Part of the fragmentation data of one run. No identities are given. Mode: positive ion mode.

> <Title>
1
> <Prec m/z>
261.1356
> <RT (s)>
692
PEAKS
	mz:187.0560 ab:56
	mz:258.1683 ab:60
	mz:258.2706 ab:48
	mz:259.1148 ab:100

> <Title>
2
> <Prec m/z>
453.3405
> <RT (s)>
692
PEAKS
	mz:144.1072 ab:21
	mz:187.0363 ab:79
	mz:188.9827 ab:16
	mz:200.2265 ab:15
	mz:226.9476 ab:14
	mz:319.9970 ab:14
	mz:329.1331 ab:16
	mz:371.1541 ab:13
	mz:386.1378 ab:17
	mz:407.0401 ab:14
	mz:446.3167 ab:16
	mz:450.3851 ab:14
	mz:451.2710 ab:13
	mz:453.3340 ab:100

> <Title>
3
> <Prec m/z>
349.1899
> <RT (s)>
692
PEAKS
	mz:122.0937 ab:56
	mz:129.9850 ab:62
	mz:178.0586 ab:84
	mz:179.9813 ab:67
	mz:218.1772 ab:72
	mz:300.7974 ab:59
	mz:338.3612 ab:55
	mz:347.1375 ab:59
	mz:347.1705 ab:100
	mz:347.2568 ab:62

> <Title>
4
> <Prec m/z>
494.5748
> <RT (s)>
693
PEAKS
	mz:226.9518 ab:4
	mz:242.2844 ab:1
	mz:294.9373 ab:1
	mz:362.9288 ab:1
	mz:453.3333 ab:1
	mz:494.5684 ab:100

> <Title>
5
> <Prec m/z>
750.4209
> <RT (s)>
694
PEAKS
	mz:226.9503 ab:12
	mz:294.9374 ab:5
	mz:494.5599 ab:7
	mz:655.3423 ab:5
	mz:683.4279 ab:6
	mz:693.3350 ab:8
	mz:695.3781 ab:9
	mz:701.1573 ab:6
	mz:709.3792 ab:100
	mz:710.3812 ab:53
	mz:711.3781 ab:46
	mz:712.3851 ab:20
	mz:713.3860 ab:5
	mz:747.8480 ab:9

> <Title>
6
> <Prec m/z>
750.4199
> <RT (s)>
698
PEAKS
	mz:159.0364 ab:2
	mz:227.0608 ab:5
	mz:363.0970 ab:2
	mz:431.1138 ab:2
	mz:448.1183 ab:2
	mz:693.6827 ab:2
	mz:695.6717 ab:2
	mz:709.7226 ab:100
	mz:710.7273 ab:43
	mz:711.7231 ab:51
	mz:712.7279 ab:22
	mz:713.7247 ab:4
	mz:747.2025 ab:3
	mz:748.2104 ab:3

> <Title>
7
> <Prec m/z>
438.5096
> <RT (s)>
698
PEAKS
	mz:159.0389 ab:62
	mz:171.1406 ab:52
	mz:174.0992 ab:62
	mz:216.1460 ab:81
	mz:237.0244 ab:63
	mz:301.1042 ab:63
	mz:301.3218 ab:63
	mz:302.3283 ab:49
	mz:305.3195 ab:52
	mz:312.0771 ab:67
	mz:360.3737 ab:60
	mz:371.3458 ab:100
	mz:374.0073 ab:63
	mz:436.3171 ab:51

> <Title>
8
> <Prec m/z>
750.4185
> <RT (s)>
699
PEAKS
	mz:227.0060 ab:2
	mz:363.0107 ab:1
	mz:431.0154 ab:2
	mz:494.6827 ab:1
	mz:653.4692 ab:1
	mz:693.5060 ab:4
	mz:695.5112 ab:1
	mz:709.5512 ab:100
	mz:710.5552 ab:43
	mz:711.5530 ab:46
	mz:712.5548 ab:16
	mz:713.5587 ab:8
	mz:747.0319 ab:2
	mz:748.0278 ab:2

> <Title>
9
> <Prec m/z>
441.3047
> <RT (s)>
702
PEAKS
	mz:208.9051 ab:22
	mz:226.9525 ab:32
	mz:275.1072 ab:23
	mz:286.2040 ab:24
	mz:301.0971 ab:29
	mz:371.1552 ab:42
	mz:373.1538 ab:27
	mz:410.2540 ab:30
	mz:426.3569 ab:33
	mz:437.2339 ab:23
	mz:438.2384 ab:56
	mz:438.5048 ab:100
	mz:439.2462 ab:26
	mz:439.5082 ab:71

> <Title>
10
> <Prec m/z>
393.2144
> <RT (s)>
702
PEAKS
	mz:158.9615 ab:10
	mz:175.9504 ab:9
	mz:226.9484 ab:8
	mz:321.8647 ab:7
	mz:325.2874 ab:7
	mz:336.7589 ab:7
	mz:373.2614 ab:6
	mz:391.2302 ab:7
	mz:393.2086 ab:100

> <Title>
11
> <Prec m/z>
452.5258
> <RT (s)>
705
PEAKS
	mz:158.9652 ab:6
	mz:187.0306 ab:9
	mz:214.2531 ab:8
	mz:216.9242 ab:6
	mz:254.0723 ab:6
	mz:265.0964 ab:6
	mz:287.1046 ab:6
	mz:329.1334 ab:8
	mz:362.9486 ab:10
	mz:409.3516 ab:5
	mz:415.2976 ab:6
	mz:450.2065 ab:6
	mz:450.6881 ab:6
	mz:452.5197 ab:100

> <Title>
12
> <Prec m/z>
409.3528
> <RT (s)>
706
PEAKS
	mz:131.1051 ab:13
	mz:133.1020 ab:14
	mz:137.1329 ab:12
	mz:147.1180 ab:19
	mz:158.9642 ab:12
	mz:159.1186 ab:16
	mz:174.1366 ab:13
	mz:187.1474 ab:10
	mz:215.1832 ab:13
	mz:233.2398 ab:10
	mz:311.2742 ab:16
	mz:323.1094 ab:11
	mz:374.2168 ab:11
	mz:409.3484 ab:100

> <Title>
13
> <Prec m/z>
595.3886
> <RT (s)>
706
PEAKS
	mz:158.9633 ab:33
	mz:226.9521 ab:24
	mz:311.3022 ab:12
	mz:312.3319 ab:12
	mz:362.9312 ab:23
	mz:363.1572 ab:11
	mz:525.2844 ab:31
	mz:556.5272 ab:10
	mz:563.3326 ab:12
	mz:570.7214 ab:12
	mz:592.6414 ab:12
	mz:592.8710 ab:10
	mz:593.3872 ab:11
	mz:595.3797 ab:100

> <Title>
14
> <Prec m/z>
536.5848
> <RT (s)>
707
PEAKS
	mz:142.0545 ab:45
	mz:197.9790 ab:40
	mz:217.8767 ab:40
	mz:226.9498 ab:42
	mz:265.9596 ab:61
	mz:284.2948 ab:100
	mz:285.3045 ab:45
	mz:286.3114 ab:38
	mz:327.3615 ab:46
	mz:340.3705 ab:51
	mz:366.1316 ab:40
	mz:451.1511 ab:43
	mz:534.2524 ab:40
	mz:534.5593 ab:53

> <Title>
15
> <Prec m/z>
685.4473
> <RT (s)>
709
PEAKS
	mz:158.9709 ab:12
	mz:226.9521 ab:20
	mz:240.2675 ab:11
	mz:272.2008 ab:11
	mz:297.0119 ab:10
	mz:362.9254 ab:17
	mz:413.0043 ab:11
	mz:430.0847 ab:11
	mz:443.1430 ab:10
	mz:449.9143 ab:11
	mz:484.9482 ab:10
	mz:616.3152 ab:10
	mz:683.4348 ab:100
	mz:683.5741 ab:10

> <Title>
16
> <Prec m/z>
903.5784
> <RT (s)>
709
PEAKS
	mz:158.9629 ab:24
	mz:191.1860 ab:10
	mz:218.9331 ab:10
	mz:226.9522 ab:100
	mz:270.9729 ab:10
	mz:362.9307 ab:46
	mz:430.9114 ab:27
	mz:566.8882 ab:18
	mz:567.2285 ab:10
	mz:582.4097 ab:10
	mz:634.8752 ab:25
	mz:702.8573 ab:29
	mz:770.8578 ab:16
	mz:838.8363 ab:15

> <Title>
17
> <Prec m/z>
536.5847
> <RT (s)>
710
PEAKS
	mz:102.0907 ab:6
	mz:200.9483 ab:6
	mz:226.9551 ab:8
	mz:228.2393 ab:8
	mz:245.0955 ab:6
	mz:265.9662 ab:7
	mz:282.3156 ab:6
	mz:284.2957 ab:23
	mz:314.8203 ab:7
	mz:453.7828 ab:6
	mz:454.8300 ab:6
	mz:482.3143 ab:6
	mz:534.3421 ab:10
	mz:536.5770 ab:100

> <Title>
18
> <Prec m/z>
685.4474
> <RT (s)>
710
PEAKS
	mz:122.1003 ab:10
	mz:140.0671 ab:10
	mz:213.0862 ab:11
	mz:226.9521 ab:31
	mz:342.0202 ab:15
	mz:375.1453 ab:11
	mz:392.1965 ab:10
	mz:420.8771 ab:13
	mz:447.9290 ab:12
	mz:454.9021 ab:10
	mz:566.9286 ab:11
	mz:682.4639 ab:13
	mz:683.1452 ab:12
	mz:683.4307 ab:100

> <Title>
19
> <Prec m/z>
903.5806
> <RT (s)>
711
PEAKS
	mz:158.9633 ab:14
	mz:226.9521 ab:100
	mz:227.9558 ab:13
	mz:362.9229 ab:37
	mz:373.1703 ab:10
	mz:430.9200 ab:20
	mz:566.8915 ab:22
	mz:598.8322 ab:10
	mz:625.2657 ab:13
	mz:634.8738 ab:11
	mz:702.8745 ab:19
	mz:770.8423 ab:15
	mz:838.8470 ab:12
	mz:901.5430 ab:23

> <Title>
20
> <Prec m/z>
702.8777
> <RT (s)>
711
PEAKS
	mz:158.9626 ab:44
	mz:226.9514 ab:100
	mz:227.9559 ab:10
	mz:357.8699 ab:11
	mz:362.9279 ab:29
	mz:430.9178 ab:94
	mz:431.9248 ab:13
	mz:498.9048 ab:28
	mz:566.8898 ab:34
	mz:600.4837 ab:11
	mz:634.8721 ab:11
	mz:699.4788 ab:20
	mz:699.9925 ab:15
	mz:700.6525 ab:17

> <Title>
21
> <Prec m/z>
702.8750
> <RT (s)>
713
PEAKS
	mz:158.9646 ab:48
	mz:168.1395 ab:9
	mz:226.9529 ab:100
	mz:294.9369 ab:12
	mz:362.9248 ab:43
	mz:430.9176 ab:79
	mz:431.9185 ab:13
	mz:432.9182 ab:10
	mz:498.8970 ab:29
	mz:566.8868 ab:15
	mz:634.8767 ab:27
	mz:699.5060 ab:12
	mz:699.5641 ab:9
	mz:700.4911 ab:10

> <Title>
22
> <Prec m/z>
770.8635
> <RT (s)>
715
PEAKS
	mz:108.0784 ab:9
	mz:158.9642 ab:55
	mz:226.9519 ab:100
	mz:227.9597 ab:15
	mz:357.0162 ab:10
	mz:362.9290 ab:30
	mz:421.3345 ab:11
	mz:430.9103 ab:38
	mz:430.9610 ab:16
	mz:491.3518 ab:10
	mz:498.9025 ab:45
	mz:566.8865 ab:17
	mz:634.8838 ab:25
	mz:702.8486 ab:21

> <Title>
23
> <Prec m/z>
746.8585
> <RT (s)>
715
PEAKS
	mz:158.9630 ab:5
	mz:159.9680 ab:3
	mz:200.9539 ab:5
	mz:226.9513 ab:10
	mz:362.9209 ab:4
	mz:474.9380 ab:3
	mz:512.9551 ab:3
	mz:693.3495 ab:9
	mz:694.3513 ab:4
	mz:695.3478 ab:4
	mz:709.3804 ab:100
	mz:710.3813 ab:35
	mz:711.3824 ab:27
	mz:744.8356 ab:5

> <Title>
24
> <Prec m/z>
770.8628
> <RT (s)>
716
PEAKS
	mz:158.9642 ab:62
	mz:226.9514 ab:96
	mz:294.9314 ab:21
	mz:362.9252 ab:73
	mz:430.9117 ab:100
	mz:431.0501 ab:14
	mz:431.9166 ab:12
	mz:498.9001 ab:99
	mz:566.8869 ab:77
	mz:634.8716 ab:72
	mz:635.8712 ab:12
	mz:702.8618 ab:18
	mz:703.8694 ab:12
	mz:767.6230 ab:12

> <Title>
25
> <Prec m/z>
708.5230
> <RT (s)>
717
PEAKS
	mz:226.9474 ab:8
	mz:383.1514 ab:7
	mz:439.2029 ab:12
	mz:440.2120 ab:8
	mz:495.2646 ab:100
	mz:496.2686 ab:15
	mz:551.3256 ab:27
	mz:552.3335 ab:7
	mz:607.3911 ab:16
	mz:663.4523 ab:51
	mz:664.4557 ab:24
	mz:665.4504 ab:11
	mz:705.4329 ab:9
	mz:705.4552 ab:7

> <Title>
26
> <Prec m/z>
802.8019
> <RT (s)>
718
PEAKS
	mz:122.0999 ab:12
	mz:146.1188 ab:37
	mz:158.9614 ab:32
	mz:159.9724 ab:12
	mz:216.9435 ab:12
	mz:226.9505 ab:100
	mz:362.9288 ab:31
	mz:406.9344 ab:12
	mz:430.9094 ab:21
	mz:498.8933 ab:21
	mz:566.8879 ab:13
	mz:634.8559 ab:13
	mz:799.4824 ab:23
	mz:800.4739 ab:13

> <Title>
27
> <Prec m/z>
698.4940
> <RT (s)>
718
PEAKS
	mz:158.9637 ab:26
	mz:226.9524 ab:100
	mz:228.1181 ab:11
	mz:311.2940 ab:14
	mz:312.2943 ab:9
	mz:335.1825 ab:8
	mz:362.9283 ab:22
	mz:430.9146 ab:21
	mz:495.2695 ab:8
	mz:498.8982 ab:15
	mz:566.8843 ab:22
	mz:608.3895 ab:7
	mz:634.8792 ab:9
	mz:698.4875 ab:12

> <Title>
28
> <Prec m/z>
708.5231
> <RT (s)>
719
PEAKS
	mz:383.1421 ab:7
	mz:439.2008 ab:28
	mz:440.2032 ab:6
	mz:495.2642 ab:100
	mz:496.2656 ab:35
	mz:497.2628 ab:8
	mz:551.3271 ab:52
	mz:552.3318 ab:21
	mz:607.3876 ab:20
	mz:608.3879 ab:11
	mz:609.3992 ab:6
	mz:663.4520 ab:64
	mz:664.4531 ab:37
	mz:665.4609 ab:5

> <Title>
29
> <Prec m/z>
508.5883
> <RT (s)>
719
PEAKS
	mz:123.0762 ab:40
	mz:178.0634 ab:43
	mz:213.1116 ab:45
	mz:226.9544 ab:59
	mz:240.9680 ab:46
	mz:256.2588 ab:45
	mz:310.1749 ab:55
	mz:371.1685 ab:76
	mz:373.1536 ab:45
	mz:469.3317 ab:41
	mz:471.7909 ab:51
	mz:505.3156 ab:47
	mz:506.5332 ab:54
	mz:506.5646 ab:100

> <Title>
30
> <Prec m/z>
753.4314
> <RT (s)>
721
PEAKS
	mz:175.0008 ab:9
	mz:227.9615 ab:9
	mz:671.3246 ab:8
	mz:685.4326 ab:100
	mz:686.4326 ab:37
	mz:687.4407 ab:17
	mz:695.3564 ab:11
	mz:709.3796 ab:26
	mz:710.3838 ab:21
	mz:711.3782 ab:45
	mz:712.3832 ab:16
	mz:713.3943 ab:8
	mz:726.4679 ab:8
	mz:751.4970 ab:13

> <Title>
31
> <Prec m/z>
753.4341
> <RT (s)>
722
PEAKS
	mz:94.0882 ab:11
	mz:275.1972 ab:5
	mz:345.3171 ab:5
	mz:424.3681 ab:5
	mz:499.0146 ab:5
	mz:635.0156 ab:6
	mz:685.5977 ab:100
	mz:686.6047 ab:39
	mz:687.5981 ab:18
	mz:709.5470 ab:20
	mz:710.5511 ab:23
	mz:711.5536 ab:32
	mz:712.5679 ab:6
	mz:750.7206 ab:7

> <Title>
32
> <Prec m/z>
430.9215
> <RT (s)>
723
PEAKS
	mz:90.9989 ab:6
	mz:91.0188 ab:6
	mz:106.9753 ab:6
	mz:159.0021 ab:19
	mz:184.9319 ab:7
	mz:227.0061 ab:100
	mz:228.0090 ab:9
	mz:257.2111 ab:7
	mz:297.3549 ab:8
	mz:311.3629 ab:8
	mz:363.0091 ab:7
	mz:428.4772 ab:6
	mz:429.2604 ab:6
	mz:429.4153 ab:14

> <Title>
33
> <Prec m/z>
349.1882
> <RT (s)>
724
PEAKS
	mz:102.9820 ab:81
	mz:227.0087 ab:56
	mz:227.1167 ab:60
	mz:241.9021 ab:66
	mz:246.0216 ab:63
	mz:256.0217 ab:100
	mz:347.2196 ab:98
	mz:347.2448 ab:58
	mz:347.3405 ab:76

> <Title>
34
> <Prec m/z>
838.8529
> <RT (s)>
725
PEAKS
	mz:159.0027 ab:17
	mz:173.1213 ab:56
	mz:175.1643 ab:15
	mz:176.1821 ab:17
	mz:227.0061 ab:100
	mz:228.0151 ab:9
	mz:295.0062 ab:9
	mz:363.0104 ab:18
	mz:431.0212 ab:20
	mz:511.4845 ab:9
	mz:567.0224 ab:42
	mz:635.0313 ab:19
	mz:701.5839 ab:10
	mz:703.0287 ab:38

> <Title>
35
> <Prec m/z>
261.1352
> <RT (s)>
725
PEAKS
	mz:138.1172 ab:42
	mz:217.2140 ab:69
	mz:223.1686 ab:52
	mz:259.1467 ab:47
	mz:259.1723 ab:100

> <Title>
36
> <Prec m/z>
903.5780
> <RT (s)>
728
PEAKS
	mz:227.0594 ab:100
	mz:241.1902 ab:11
	mz:295.0779 ab:19
	mz:363.1070 ab:13
	mz:431.1247 ab:26
	mz:499.1490 ab:20
	mz:591.5454 ab:21
	mz:635.1824 ab:22
	mz:703.2112 ab:19
	mz:771.2200 ab:16
	mz:825.9228 ab:19
	mz:853.9380 ab:18
	mz:885.9680 ab:36
	mz:900.1364 ab:12

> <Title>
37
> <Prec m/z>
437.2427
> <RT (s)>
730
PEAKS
	mz:135.0581 ab:79
	mz:190.0829 ab:90
	mz:233.0181 ab:75
	mz:273.1910 ab:92
	mz:321.3070 ab:75
	mz:371.3462 ab:100
	mz:405.3711 ab:79
	mz:434.4245 ab:79
	mz:435.4243 ab:79
	mz:435.5248 ab:94

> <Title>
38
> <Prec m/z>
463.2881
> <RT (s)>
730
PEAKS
	mz:159.0358 ab:20
	mz:227.0623 ab:100
	mz:227.1118 ab:23
	mz:228.0729 ab:21
	mz:231.1892 ab:21
	mz:236.0425 ab:21
	mz:325.2013 ab:22
	mz:327.0420 ab:19
	mz:364.1110 ab:22
	mz:393.4023 ab:36
	mz:460.5231 ab:21
	mz:461.0359 ab:20
	mz:461.3865 ab:24
	mz:461.4934 ab:40

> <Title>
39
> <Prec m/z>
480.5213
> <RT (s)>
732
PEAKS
	mz:125.1366 ab:54
	mz:170.1401 ab:52
	mz:227.0631 ab:100
	mz:227.8230 ab:62
	mz:244.0604 ab:90
	mz:415.1689 ab:47
	mz:423.7023 ab:54
	mz:425.3102 ab:47
	mz:441.5048 ab:77
	mz:446.2921 ab:49
	mz:477.7223 ab:84
	mz:478.4584 ab:57
	mz:478.5115 ab:52
	mz:478.7239 ab:74

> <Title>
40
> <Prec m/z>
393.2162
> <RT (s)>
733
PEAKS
	mz:128.0102 ab:69
	mz:132.0257 ab:87
	mz:139.1441 ab:70
	mz:159.0452 ab:48
	mz:227.0614 ab:100
	mz:256.0898 ab:64
	mz:325.3551 ab:58
	mz:365.0949 ab:58
	mz:390.4395 ab:58
	mz:391.3625 ab:52
	mz:391.4669 ab:69

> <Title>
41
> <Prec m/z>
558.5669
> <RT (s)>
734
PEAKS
	mz:114.9828 ab:48
	mz:117.1318 ab:64
	mz:217.0336 ab:54
	mz:219.1134 ab:62
	mz:227.0625 ab:100
	mz:295.0784 ab:62
	mz:355.0741 ab:58
	mz:402.4471 ab:50
	mz:481.7612 ab:46
	mz:522.0177 ab:58
	mz:555.6049 ab:86
	mz:555.6420 ab:46
	mz:556.0034 ab:62
	mz:556.8464 ab:50

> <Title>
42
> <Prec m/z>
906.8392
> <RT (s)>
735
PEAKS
	mz:159.0468 ab:14
	mz:227.0633 ab:100
	mz:295.0843 ab:11
	mz:363.1020 ab:23
	mz:431.1210 ab:29
	mz:499.1492 ab:25
	mz:567.1569 ab:22
	mz:635.1885 ab:45
	mz:703.2050 ab:33
	mz:771.2286 ab:42
	mz:839.2336 ab:22
	mz:904.0021 ab:63
	mz:905.0062 ab:26
	mz:905.1425 ab:10

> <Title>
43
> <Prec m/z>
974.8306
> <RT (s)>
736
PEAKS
	mz:130.0528 ab:10
	mz:227.0639 ab:100
	mz:228.0735 ab:16
	mz:295.0800 ab:11
	mz:363.1016 ab:34
	mz:431.1216 ab:21
	mz:466.7590 ab:21
	mz:494.8044 ab:50
	mz:495.8071 ab:24
	mz:567.1600 ab:10
	mz:703.2133 ab:14
	mz:771.2290 ab:25
	mz:772.2169 ab:10
	mz:839.2507 ab:13

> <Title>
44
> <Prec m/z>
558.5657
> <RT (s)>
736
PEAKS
	mz:217.0233 ab:76
	mz:227.0601 ab:100
	mz:299.0610 ab:63
	mz:353.1002 ab:63
	mz:394.4125 ab:56
	mz:421.1019 ab:71
	mz:423.0828 ab:81
	mz:475.3423 ab:76
	mz:510.8033 ab:83
	mz:511.8014 ab:96
	mz:512.6046 ab:55
	mz:522.0318 ab:63
	mz:554.0059 ab:61
	mz:556.5204 ab:55

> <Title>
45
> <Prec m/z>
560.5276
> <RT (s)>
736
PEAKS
	mz:160.0457 ab:22
	mz:184.9827 ab:16
	mz:227.0542 ab:19
	mz:295.0748 ab:20
	mz:319.1525 ab:16
	mz:355.0594 ab:16
	mz:417.3112 ab:18
	mz:421.0856 ab:13
	mz:493.5080 ab:16
	mz:497.1722 ab:14
	mz:517.7739 ab:16
	mz:530.0726 ab:15
	mz:552.1940 ab:16
	mz:558.8311 ab:100

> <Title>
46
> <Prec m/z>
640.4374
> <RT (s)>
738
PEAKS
	mz:173.0635 ab:79
	mz:243.2472 ab:69
	mz:287.2832 ab:63
	mz:363.0930 ab:70
	mz:371.4137 ab:63
	mz:372.3504 ab:66
	mz:405.0939 ab:66
	mz:419.4349 ab:78
	mz:420.4181 ab:82
	mz:423.0756 ab:88
	mz:437.3711 ab:70
	mz:471.1523 ab:73
	mz:596.9053 ab:67
	mz:637.6987 ab:100

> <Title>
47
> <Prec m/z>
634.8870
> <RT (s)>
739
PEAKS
	mz:90.9978 ab:6
	mz:159.0020 ab:19
	mz:209.0909 ab:6
	mz:227.0043 ab:100
	mz:295.0053 ab:16
	mz:363.0147 ab:45
	mz:365.2689 ab:6
	mz:431.0172 ab:29
	mz:499.0252 ab:10
	mz:567.0332 ab:12
	mz:569.4534 ab:8
	mz:570.4678 ab:6
	mz:573.4860 ab:8
	mz:632.5866 ab:9

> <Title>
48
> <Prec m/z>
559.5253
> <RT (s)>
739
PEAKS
	mz:133.0249 ab:59
	mz:227.0013 ab:100
	mz:295.1891 ab:63
	mz:352.9895 ab:90
	mz:374.9958 ab:58
	mz:407.9776 ab:56
	mz:421.2391 ab:70
	mz:423.0673 ab:60
	mz:471.3450 ab:67
	mz:479.4610 ab:62
	mz:481.1100 ab:64
	mz:525.9993 ab:70
	mz:556.9796 ab:69
	mz:557.4582 ab:73

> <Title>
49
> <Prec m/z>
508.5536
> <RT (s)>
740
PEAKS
	mz:142.1641 ab:19
	mz:172.1706 ab:16
	mz:256.2618 ab:71
	mz:268.3010 ab:16
	mz:269.3130 ab:16
	mz:284.2929 ab:100
	mz:312.3211 ab:23
	mz:318.9653 ab:17
	mz:333.3059 ab:16
	mz:410.4443 ab:20
	mz:466.5009 ab:30
	mz:505.2888 ab:19
	mz:505.3473 ab:31
	mz:506.5608 ab:18

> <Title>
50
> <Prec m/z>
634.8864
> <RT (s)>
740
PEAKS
	mz:130.9899 ab:12
	mz:158.9639 ab:72
	mz:212.1689 ab:12
	mz:226.9516 ab:100
	mz:227.9556 ab:16
	mz:294.9381 ab:13
	mz:362.9268 ab:66
	mz:364.9245 ab:15
	mz:430.9156 ab:77
	mz:431.9240 ab:18
	mz:438.6801 ab:12
	mz:495.5605 ab:12
	mz:498.9069 ab:28
	mz:602.3680 ab:15

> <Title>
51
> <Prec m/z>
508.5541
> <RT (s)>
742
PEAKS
	mz:131.0877 ab:20
	mz:154.1585 ab:19
	mz:171.0847 ab:23
	mz:226.9496 ab:17
	mz:256.2627 ab:100
	mz:256.2942 ab:43
	mz:257.2629 ab:22
	mz:284.2901 ab:95
	mz:298.3202 ab:39
	mz:371.1408 ab:21
	mz:414.2024 ab:17
	mz:459.2158 ab:21
	mz:466.5031 ab:41
	mz:506.5660 ab:36

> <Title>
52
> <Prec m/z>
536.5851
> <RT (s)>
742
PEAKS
	mz:129.9871 ab:56
	mz:226.9495 ab:54
	mz:265.9624 ab:90
	mz:281.2993 ab:46
	mz:282.2802 ab:100
	mz:284.2922 ab:64
	mz:285.2986 ab:71
	mz:285.3429 ab:43
	mz:299.3179 ab:48
	mz:362.9278 ab:79
	mz:398.1660 ab:44
	mz:533.2983 ab:55
	mz:534.3961 ab:64
	mz:534.5511 ab:87

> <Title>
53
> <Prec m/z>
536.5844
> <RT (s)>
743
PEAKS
	mz:120.9899 ab:7
	mz:170.1514 ab:7
	mz:256.2609 ab:9
	mz:257.2702 ab:9
	mz:268.1313 ab:8
	mz:282.3251 ab:7
	mz:284.2935 ab:14
	mz:285.2993 ab:12
	mz:367.0852 ab:7
	mz:453.7779 ab:10
	mz:492.5431 ab:7
	mz:534.3344 ab:8
	mz:534.5571 ab:7
	mz:536.5778 ab:100

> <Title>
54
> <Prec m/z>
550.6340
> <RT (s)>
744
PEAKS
	mz:132.0878 ab:7
	mz:155.0693 ab:6
	mz:226.9467 ab:12
	mz:282.3169 ab:13
	mz:379.9012 ab:7
	mz:481.2593 ab:15
	mz:483.2785 ab:8
	mz:492.5385 ab:8
	mz:492.5694 ab:7
	mz:508.5451 ab:100
	mz:509.5439 ab:32
	mz:510.5589 ab:13
	mz:548.5784 ab:7
	mz:550.6290 ab:28

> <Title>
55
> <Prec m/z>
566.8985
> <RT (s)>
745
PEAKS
	mz:83.9524 ab:11
	mz:129.9896 ab:9
	mz:158.9644 ab:29
	mz:160.9740 ab:9
	mz:191.1450 ab:9
	mz:226.9506 ab:100
	mz:294.9384 ab:14
	mz:362.9272 ab:75
	mz:364.9401 ab:9
	mz:430.9157 ab:49
	mz:431.9171 ab:9
	mz:533.3807 ab:12
	mz:563.3372 ab:12
	mz:564.4668 ab:11

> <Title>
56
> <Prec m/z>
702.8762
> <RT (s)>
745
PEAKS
	mz:127.1551 ab:6
	mz:158.9632 ab:39
	mz:226.9522 ab:100
	mz:294.9434 ab:18
	mz:362.9271 ab:23
	mz:401.9349 ab:6
	mz:430.9139 ab:64
	mz:432.9232 ab:7
	mz:498.9047 ab:26
	mz:566.8833 ab:17
	mz:569.9084 ab:6
	mz:634.8809 ab:9
	mz:698.9849 ab:12
	mz:699.3771 ab:7

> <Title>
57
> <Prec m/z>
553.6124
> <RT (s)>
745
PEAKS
	mz:171.0693 ab:7
	mz:252.2734 ab:7
	mz:254.2816 ab:9
	mz:256.2583 ab:9
	mz:271.1548 ab:7
	mz:287.1584 ab:7
	mz:352.9362 ab:7
	mz:508.5467 ab:100
	mz:509.5485 ab:52
	mz:510.5465 ab:21
	mz:550.6248 ab:22
	mz:551.3568 ab:23
	mz:551.5898 ab:7
	mz:551.6339 ab:30

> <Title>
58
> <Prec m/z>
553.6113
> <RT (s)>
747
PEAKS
	mz:145.9626 ab:6
	mz:228.9616 ab:6
	mz:230.9294 ab:6
	mz:256.2591 ab:8
	mz:270.2740 ab:9
	mz:286.3127 ab:8
	mz:465.2375 ab:6
	mz:469.1997 ab:8
	mz:508.5461 ab:100
	mz:509.5445 ab:42
	mz:510.5497 ab:14
	mz:550.6259 ab:38
	mz:551.3569 ab:24
	mz:551.6319 ab:27

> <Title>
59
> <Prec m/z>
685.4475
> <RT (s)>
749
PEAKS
	mz:150.1296 ab:21
	mz:158.9645 ab:18
	mz:159.9724 ab:18
	mz:199.0924 ab:18
	mz:226.9471 ab:49
	mz:243.9442 ab:17
	mz:265.9612 ab:19
	mz:294.3145 ab:20
	mz:312.2990 ab:19
	mz:329.1068 ab:20
	mz:362.9206 ab:22
	mz:515.9099 ab:18
	mz:619.5986 ab:33
	mz:683.4354 ab:100

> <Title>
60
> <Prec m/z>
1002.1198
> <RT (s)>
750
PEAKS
	mz:90.9809 ab:9
	mz:158.9658 ab:11
	mz:226.9528 ab:18
	mz:294.9441 ab:7
	mz:320.8546 ab:7
	mz:362.9298 ab:16
	mz:430.9122 ab:8
	mz:466.5300 ab:18
	mz:494.5645 ab:100
	mz:495.5666 ab:37
	mz:496.5712 ab:17
	mz:522.5980 ab:27
	mz:702.8693 ab:8
	mz:930.7230 ab:10

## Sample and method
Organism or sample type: Cyanobacteria
MS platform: maXis
Preparation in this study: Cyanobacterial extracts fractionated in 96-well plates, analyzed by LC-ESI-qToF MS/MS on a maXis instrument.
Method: LC-ESI-qToF MS/MS, maXis
Title: Cyanobacteria
MassIVE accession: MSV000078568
